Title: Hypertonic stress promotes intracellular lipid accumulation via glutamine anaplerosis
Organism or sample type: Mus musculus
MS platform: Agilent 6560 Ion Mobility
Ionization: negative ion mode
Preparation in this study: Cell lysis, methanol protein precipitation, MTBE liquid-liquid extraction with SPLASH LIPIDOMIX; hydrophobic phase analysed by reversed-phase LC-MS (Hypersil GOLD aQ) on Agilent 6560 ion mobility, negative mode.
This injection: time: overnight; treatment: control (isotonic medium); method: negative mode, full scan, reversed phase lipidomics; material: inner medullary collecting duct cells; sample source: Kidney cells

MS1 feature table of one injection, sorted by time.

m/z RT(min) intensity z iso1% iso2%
489.272 20.75 8.6e3 - - -
207.005 20.75 8.2e3 - - -
317.004 20.78 1.6e4 - - -
305.006 20.78 1.5e4 - - -
377.009 20.78 1.4e4 - - -
367.009 20.80 1.6e4 - - -
254.988 20.80 1.5e4 - - -
687.038 20.80 1.4e4 - - -
220.985 20.80 1.2e4 - - -
139.076 20.80 7.8e3 - - -
243.123 20.82 7.8e3 - - -
238.995 20.83 8.9e3 - - -
259.001 20.85 2.4e4 - - -
267.006 20.85 1.2e4 - - -
232.985 20.87 1.1e4 - - -
391.006 20.88 2.1e4 - - -
336.999 20.88 1.4e4 - - -
266.988 20.88 1.1e4 - - -
305.020 20.90 1.3e4 - - -
373.010 20.92 2.3e4 - - -
264.991 20.92 1.5e4 - - -
216.992 20.92 1.2e4 - - -
379.009 20.93 1.6e4 - - -
247.000 20.93 1.5e4 - - -
202.995 20.93 8.6e3 - - -
242.989 20.95 1.6e4 - - -
295.002 20.95 1.4e4 - - -
1039.073 20.95 8.8e3 - - -
1149.076 20.95 8.1e3 - - -
254.993 20.97 1.5e4 - - -
212.997 20.97 1.2e4 - - -
297.002 20.98 1.3e4 - - -
1155.078 20.98 8.2e3 - - -
215.128 21.00 8.6e3 - - -
439.014 21.02 1.5e4 - - -
292.998 21.03 1.3e4 - - -
343.003 21.03 1.2e4 - - -
337.007 21.05 1.6e4 - - -
336.999 21.07 1.6e4 - - -
254.988 21.07 1.5e4 - - -
170.988 21.07 8.4e3 - - -
261.013 21.07 8.2e3 - - -
523.022 21.08 1.4e4 - - -
267.006 21.08 9.9e3 - - -
261.001 21.10 9.6e3 - - -
325.185 21.11 1.7e4 - - -
273.016 21.11 1.3e4 - - -
272.997 21.11 1.3e4 - - -
307.003 21.13 2.0e4 - - -
271.005 21.13 1.2e4 - - -
445.014 21.15 1.7e4 - - -
479.021 21.15 1.5e4 - - -
337.027 21.15 1.2e4 - - -
253.008 21.15 7.8e3 - - -
206.988 21.15 7.8e3 - - -
245.001 21.16 1.4e4 - - -
263.002 21.16 1.3e4 - - -
369.034 21.18 1.2e4 - - -
279.003 21.18 1.2e4 - - -
257.139 21.18 9.3e3 - - -
299.186 21.20 8.0e3 - - -
337.010 21.21 1.4e4 - - -
190.994 21.21 9.4e3 - - -
1169.079 21.21 7.7e3 - - -
555.024 21.23 1.4e4 - - -
230.988 21.23 1.4e4 - - -
252.991 21.26 1.2e4 - - -
1244.920 21.26 7.8e3 - - -
459.017 21.28 1.3e4 - - -
889.055 21.28 1.3e4 - - -
170.988 21.28 8.5e3 - - -
276.996 21.30 1.9e4 - - -
154.993 21.30 8.1e3 - - -
299.000 21.33 1.6e4 - - -
242.988 21.33 1.4e4 - - -
271.001 21.33 1.2e4 - - -
267.005 21.33 1.1e4 - - -
260.996 21.33 1.0e4 - - -
221.003 21.33 7.6e3 - - -
279.001 21.35 1.1e4 - - -
222.999 21.35 1.1e4 - - -
969.061 21.35 1.1e4 - - -
166.994 21.36 1.0e4 - - -
199.000 21.36 8.5e3 - - -
218.988 21.40 1.2e4 - - -
255.007 21.41 1.2e4 - - -
336.999 21.43 1.5e4 - - -
451.016 21.45 1.8e4 - - -
457.016 21.45 1.5e4 - - -
335.006 21.46 1.5e4 - - -
853.052 21.48 1.3e4 - - -
327.001 21.50 1.4e4 - - -
265.009 21.50 1.1e4 - - -
238.995 21.50 8.0e3 - - -
242.991 21.51 1.6e4 - - -
244.996 21.53 1.4e4 - - -
347.007 21.53 1.3e4 - - -
292.998 21.53 1.2e4 - - -
214.997 21.53 9.7e3 - - -
276.997 21.56 1.6e4 - - -
